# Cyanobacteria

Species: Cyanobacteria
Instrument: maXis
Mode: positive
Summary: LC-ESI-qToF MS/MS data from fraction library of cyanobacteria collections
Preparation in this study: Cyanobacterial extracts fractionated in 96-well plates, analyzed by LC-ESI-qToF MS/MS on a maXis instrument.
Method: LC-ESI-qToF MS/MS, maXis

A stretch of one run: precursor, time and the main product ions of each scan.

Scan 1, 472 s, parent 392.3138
109.010 (int. 9) 137.082 (int. 8) 195.127 (int. 9) 207.159 (int. 9) 221.176 (int. 14) 234.147 (int. 8) 235.202 (int. 10) 255.057 (int. 12) 261.168 (int. 10) 262.174 (int. 69) 263.178 (int. 14) 265.203 (int. 10) 267.109 (int. 10) 350.888 (int. 12) 374.300 (int. 17) 375.301 (int. 22) 390.263 (int. 100) 392.311 (int. 80)

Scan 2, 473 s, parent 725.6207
132.989 (int. 8) 158.965 (int. 7) 178.044 (int. 8) 216.922 (int. 7) 226.101 (int. 9) 242.916 (int. 7) 253.096 (int. 9) 264.232 (int. 7) 353.345 (int. 9) 361.091 (int. 7) 374.301 (int. 100) 375.306 (int. 31) 407.001 (int. 8) 475.792 (int. 9) 577.193 (int. 9) 665.736 (int. 7) 705.575 (int. 7) 723.444 (int. 10)

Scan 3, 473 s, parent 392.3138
166.095 (int. 10) 168.101 (int. 9) 192.127 (int. 15) 221.173 (int. 16) 250.175 (int. 14) 251.194 (int. 8) 262.178 (int. 41) 262.926 (int. 9) 263.177 (int. 10) 275.201 (int. 9) 280.916 (int. 9) 312.095 (int. 11) 349.175 (int. 13) 374.302 (int. 19) 375.301 (int. 11) 378.256 (int. 9) 390.268 (int. 81) 392.311 (int. 100)

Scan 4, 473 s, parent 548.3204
139.073 (int. 10) 176.070 (int. 26) 205.178 (int. 12) 227.087 (int. 18) 228.090 (int. 10) 241.099 (int. 9) 281.103 (int. 17) 297.228 (int. 12) 298.870 (int. 12) 324.140 (int. 24) 325.148 (int. 10) 325.283 (int. 9) 388.662 (int. 9) 437.231 (int. 9) 516.254 (int. 10) 529.236 (int. 9) 531.223 (int. 10) 548.315 (int. 100)

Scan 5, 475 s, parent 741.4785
229.074 (int. 11) 262.925 (int. 12) 374.305 (int. 20) 375.301 (int. 20) 393.314 (int. 9) 424.860 (int. 9) 456.878 (int. 11) 536.293 (int. 9) 602.869 (int. 9) 610.772 (int. 11) 611.717 (int. 9) 627.396 (int. 9) 628.386 (int. 28) 629.395 (int. 25) 634.775 (int. 11) 692.363 (int. 9) 739.253 (int. 11) 741.476 (int. 100)

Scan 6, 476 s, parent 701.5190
158.965 (int. 6) 172.083 (int. 6) 203.145 (int. 8) 214.097 (int. 5) 341.211 (int. 7) 371.141 (int. 7) 373.188 (int. 6) 374.296 (int. 11) 382.865 (int. 7) 430.926 (int. 6) 446.292 (int. 7) 447.210 (int. 6) 553.759 (int. 6) 636.547 (int. 7) 679.753 (int. 6) 684.478 (int. 6) 698.375 (int. 6) 701.518 (int. 100)

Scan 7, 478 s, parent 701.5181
109.102 (int. 4) 158.960 (int. 6) 207.085 (int. 4) 226.948 (int. 7) 231.166 (int. 3) 299.087 (int. 4) 307.171 (int. 5) 374.307 (int. 4) 391.268 (int. 3) 392.162 (int. 3) 430.915 (int. 4) 443.865 (int. 4) 581.861 (int. 5) 653.256 (int. 3) 680.246 (int. 4) 698.435 (int. 5) 699.438 (int. 4) 701.512 (int. 100)

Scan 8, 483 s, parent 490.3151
176.070 (int. 6) 239.102 (int. 3) 262.180 (int. 3) 263.131 (int. 3) 266.138 (int. 6) 269.105 (int. 3) 290.118 (int. 3) 320.144 (int. 5) 345.231 (int. 3) 361.198 (int. 10) 414.668 (int. 4) 444.257 (int. 4) 448.209 (int. 4) 473.310 (int. 4) 479.052 (int. 3) 487.272 (int. 3) 488.305 (int. 3) 490.315 (int. 100)

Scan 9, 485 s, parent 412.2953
137.155 (int. 4) 143.087 (int. 5) 156.147 (int. 4) 186.816 (int. 4) 199.146 (int. 4) 242.945 (int. 4) 278.902 (int. 4) 283.173 (int. 4) 293.064 (int. 4) 328.076 (int. 4) 343.137 (int. 4) 348.875 (int. 4) 353.190 (int. 5) 376.270 (int. 4) 376.318 (int. 100) 377.321 (int. 25) 378.325 (int. 12) 412.293 (int. 37)

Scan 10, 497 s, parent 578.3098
181.149 (int. 5) 250.105 (int. 5) 291.196 (int. 3) 300.921 (int. 4) 344.132 (int. 3) 376.895 (int. 4) 387.298 (int. 4) 417.305 (int. 4) 424.893 (int. 4) 441.897 (int. 5) 498.818 (int. 4) 517.295 (int. 3) 518.795 (int. 4) 529.356 (int. 3) 531.157 (int. 4) 539.205 (int. 3) 575.235 (int. 4) 578.308 (int. 100)

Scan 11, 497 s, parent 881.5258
176.066 (int. 2) 226.949 (int. 2) 299.081 (int. 2) 305.910 (int. 2) 354.904 (int. 3) 449.245 (int. 2) 451.266 (int. 3) 469.266 (int. 4) 538.310 (int. 3) 554.204 (int. 2) 596.363 (int. 4) 682.376 (int. 2) 696.426 (int. 8) 697.426 (int. 4) 698.428 (int. 3) 809.502 (int. 4) 811.740 (int. 3) 881.524 (int. 100)

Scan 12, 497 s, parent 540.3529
105.057 (int. 4) 144.074 (int. 3) 179.177 (int. 6) 191.185 (int. 4) 207.175 (int. 3) 276.233 (int. 8) 294.254 (int. 3) 314.158 (int. 5) 316.173 (int. 11) 376.880 (int. 3) 477.183 (int. 3) 492.446 (int. 4) 522.342 (int. 100) 522.443 (int. 4) 523.346 (int. 40) 523.465 (int. 4) 523.698 (int. 4) 524.350 (int. 18)

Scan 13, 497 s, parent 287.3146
109.102 (int. 19) 189.132 (int. 18) 216.137 (int. 25) 218.932 (int. 18) 220.935 (int. 23) 228.228 (int. 19) 240.920 (int. 18) 245.941 (int. 21) 246.191 (int. 18) 256.129 (int. 31) 268.300 (int. 40) 269.310 (int. 17) 271.175 (int. 18) 276.159 (int. 26) 281.153 (int. 37) 285.293 (int. 16) 285.320 (int. 19) 287.312 (int. 100)

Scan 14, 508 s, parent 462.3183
135.047 (int. 3) 164.069 (int. 3) 185.022 (int. 3) 246.157 (int. 4) 250.101 (int. 5) 275.201 (int. 3) 324.215 (int. 3) 329.317 (int. 3) 353.263 (int. 4) 374.263 (int. 5) 375.267 (int. 3) 383.224 (int. 3) 390.262 (int. 5) 391.258 (int. 3) 393.220 (int. 3) 455.162 (int. 3) 460.361 (int. 4) 462.319 (int. 100)

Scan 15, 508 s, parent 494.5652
205.903 (int. 7) 226.955 (int. 9) 256.299 (int. 8) 268.869 (int. 7) 270.314 (int. 7) 277.183 (int. 7) 288.922 (int. 11) 339.236 (int. 10) 417.277 (int. 8) 426.269 (int. 8) 439.144 (int. 7) 453.143 (int. 8) 454.347 (int. 8) 456.156 (int. 8) 461.233 (int. 9) 464.744 (int. 7) 490.170 (int. 7) 494.565 (int. 100)

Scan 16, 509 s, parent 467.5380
135.048 (int. 28) 155.104 (int. 33) 157.099 (int. 32) 211.067 (int. 37) 215.065 (int. 34) 224.119 (int. 24) 262.917 (int. 22) 292.131 (int. 32) 356.917 (int. 24) 362.170 (int. 36) 391.273 (int. 24) 424.184 (int. 24) 447.879 (int. 29) 450.254 (int. 24) 463.137 (int. 21) 464.333 (int. 31) 465.313 (int. 21) 467.537 (int. 100)

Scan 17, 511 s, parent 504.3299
120.043 (int. 5) 176.070 (int. 8) 183.106 (int. 5) 226.951 (int. 8) 237.115 (int. 4) 246.123 (int. 5) 278.211 (int. 5) 280.158 (int. 5) 280.227 (int. 5) 335.169 (int. 5) 393.852 (int. 6) 417.286 (int. 5) 426.204 (int. 6) 472.565 (int. 5) 483.361 (int. 6) 501.334 (int. 12) 501.370 (int. 6) 504.329 (int. 100)

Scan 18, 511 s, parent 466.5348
164.105 (int. 6) 172.133 (int. 9) 175.078 (int. 7) 207.179 (int. 7) 233.056 (int. 6) 242.292 (int. 7) 262.924 (int. 8) 330.282 (int. 6) 353.269 (int. 8) 390.254 (int. 6) 398.892 (int. 7) 414.295 (int. 6) 445.319 (int. 6) 449.305 (int. 7) 463.310 (int. 6) 464.226 (int. 7) 464.355 (int. 11) 466.538 (int. 100)

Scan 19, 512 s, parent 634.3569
161.010 (int. 4) 226.954 (int. 6) 308.144 (int. 18) 324.146 (int. 6) 362.934 (int. 7) 363.927 (int. 4) 380.167 (int. 10) 430.920 (int. 5) 459.291 (int. 4) 476.296 (int. 13) 477.309 (int. 5) 527.742 (int. 4) 530.307 (int. 4) 548.319 (int. 19) 549.322 (int. 11) 550.326 (int. 5) 614.414 (int. 4) 634.357 (int. 100)

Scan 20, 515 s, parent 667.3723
124.953 (int. 10) 199.090 (int. 7) 226.953 (int. 9) 296.057 (int. 7) 330.909 (int. 8) 348.162 (int. 7) 385.144 (int. 8) 396.091 (int. 10) 403.155 (int. 9) 443.188 (int. 15) 459.235 (int. 8) 459.265 (int. 8) 481.760 (int. 7) 545.297 (int. 8) 634.462 (int. 7) 636.895 (int. 11) 652.402 (int. 11) 667.372 (int. 100)

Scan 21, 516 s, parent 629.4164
138.089 (int. 10) 163.929 (int. 8) 179.176 (int. 7) 182.116 (int. 8) 194.117 (int. 24) 230.138 (int. 7) 261.011 (int. 7) 276.231 (int. 25) 322.233 (int. 7) 356.914 (int. 7) 362.231 (int. 8) 405.243 (int. 16) 424.892 (int. 10) 548.322 (int. 10) 611.409 (int. 100) 611.586 (int. 8) 612.409 (int. 59) 613.408 (int. 27)

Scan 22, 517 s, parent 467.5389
113.060 (int. 16) 158.960 (int. 15) 215.263 (int. 15) 243.283 (int. 13) 254.098 (int. 16) 301.174 (int. 19) 325.173 (int. 16) 326.894 (int. 16) 356.861 (int. 15) 363.205 (int. 13) 367.023 (int. 13) 380.393 (int. 15) 390.277 (int. 15) 430.764 (int. 16) 436.774 (int. 18) 464.325 (int. 24) 465.328 (int. 13) 467.534 (int. 100)

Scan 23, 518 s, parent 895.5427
205.158 (int. 3) 226.955 (int. 3) 343.926 (int. 3) 384.210 (int. 4) 424.286 (int. 3) 469.269 (int. 4) 472.296 (int. 3) 616.155 (int. 3) 676.788 (int. 3) 696.414 (int. 4) 697.412 (int. 3) 697.444 (int. 4) 823.512 (int. 4) 825.201 (int. 3) 835.749 (int. 3) 845.211 (int. 3) 849.394 (int. 3) 895.541 (int. 100)

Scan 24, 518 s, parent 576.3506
95.091 (int. 7) 166.010 (int. 7) 176.066 (int. 10) 216.902 (int. 9) 252.125 (int. 7) 255.117 (int. 22) 256.119 (int. 8) 283.115 (int. 7) 297.218 (int. 7) 308.139 (int. 6) 309.128 (int. 7) 352.171 (int. 46) 372.972 (int. 6) 406.188 (int. 6) 490.672 (int. 7) 512.851 (int. 7) 573.380 (int. 6) 576.350 (int. 100)

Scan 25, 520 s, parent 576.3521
176.068 (int. 4) 255.121 (int. 10) 256.126 (int. 1) 309.130 (int. 3) 324.140 (int. 2) 344.221 (int. 2) 350.158 (int. 1) 352.173 (int. 23) 353.175 (int. 4) 354.178 (int. 1) 363.230 (int. 1) 380.169 (int. 1) 406.197 (int. 1) 408.196 (int. 1) 549.326 (int. 1) 573.338 (int. 1) 574.399 (int. 1) 576.351 (int. 100)

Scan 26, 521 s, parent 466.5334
128.955 (int. 6) 169.108 (int. 4) 205.190 (int. 5) 210.109 (int. 4) 223.021 (int. 4) 250.114 (int. 4) 283.779 (int. 4) 352.876 (int. 4) 394.872 (int. 4) 404.008 (int. 4) 409.254 (int. 4) 424.320 (int. 4) 425.407 (int. 3) 429.258 (int. 3) 430.289 (int. 3) 450.313 (int. 4) 452.220 (int. 4) 466.535 (int. 100)

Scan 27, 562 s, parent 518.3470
209.097 (int. 53) 211.143 (int. 54) 226.953 (int. 100) 235.133 (int. 51) 252.019 (int. 42) 270.314 (int. 39) 276.079 (int. 39) 350.897 (int. 58) 381.866 (int. 48) 443.280 (int. 46) 515.325 (int. 39) 515.363 (int. 51) 516.513 (int. 48)

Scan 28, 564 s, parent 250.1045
122.055 (int. 9) 123.079 (int. 9) 137.099 (int. 11) 138.133 (int. 8) 164.110 (int. 9) 167.921 (int. 9) 171.142 (int. 8) 177.933 (int. 9) 185.865 (int. 9) 187.123 (int. 10) 200.857 (int. 7) 201.020 (int. 11) 217.104 (int. 10) 221.922 (int. 10) 222.151 (int. 12) 230.042 (int. 8) 242.876 (int. 8) 250.105 (int. 100)

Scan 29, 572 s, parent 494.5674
158.968 (int. 1) 220.930 (int. 1) 226.953 (int. 3) 242.263 (int. 1) 242.287 (int. 1) 270.315 (int. 2) 288.924 (int. 3) 288.956 (int. 1) 293.228 (int. 1) 294.943 (int. 2) 356.910 (int. 2) 381.290 (int. 2) 433.110 (int. 1) 465.007 (int. 1) 472.786 (int. 1) 492.388 (int. 1) 492.551 (int. 2) 494.566 (int. 100)

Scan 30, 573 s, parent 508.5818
121.098 (int. 7) 158.962 (int. 7) 164.932 (int. 9) 194.947 (int. 8) 203.120 (int. 7) 225.094 (int. 6) 226.952 (int. 15) 306.889 (int. 7) 343.192 (int. 6) 371.166 (int. 15) 414.776 (int. 7) 415.023 (int. 6) 432.857 (int. 6) 439.157 (int. 7) 466.342 (int. 7) 491.718 (int. 8) 506.538 (int. 6) 508.579 (int. 100)
